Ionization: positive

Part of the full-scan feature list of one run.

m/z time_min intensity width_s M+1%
369.105 2.51 5.0e1 4 -
319.997 2.51 4.0e1 3 -
434.850 2.51 3.6e1 5 -
552.970 2.51 2.9e1 6 -
118.961 2.51 2.4e1 7 -
538.972 2.52 4.6e1 7 -
145.051 2.52 3.4e1 10 -
299.058 2.52 2.9e1 4 -
526.971 2.52 2.8e1 9 -
382.078 2.52 2.6e1 4 -
155.968 2.52 2.3e1 16 -
524.968 2.53 9.6e1 5 -
237.032 2.53 3.7e1 4 -
532.964 2.53 3.1e1 7 -
162.052 2.53 3.0e1 9 -
160.039 2.53 2.4e1 2 -
367.096 2.54 2.6e1 4 -
102.091 2.54 2.3e1 20 -
287.949 2.55 2.9e1 3 -
526.965 2.55 2.3e1 4 -
432.851 2.55 2.7e1 4 -
269.876 2.56 2.9e1 6 -
119.959 2.56 2.7e1 12 -
265.993 2.57 9.8e1 3 -
163.982 2.57 3.1e1 6 -
151.037 2.57 2.6e1 8 -
384.012 2.58 6.3e1 3 -
384.108 2.58 6.2e1 2 -
169.048 2.58 4.1e1 4 -
178.088 2.59 8.3e1 3 -
185.986 2.59 3.5e1 9 -
194.084 2.60 4.9e1 4 -
161.062 2.60 4.7e1 3 -
130.967 2.60 5.5e1 34 -
142.992 2.60 5.1e1 6 -
118.963 2.60 2.3e1 4 -
102.090 2.60 2.3e1 7 -
138.978 2.61 9.4e1 16 -
182.962 2.61 6.7e1 42 -
149.934 2.61 4.8e1 10 -
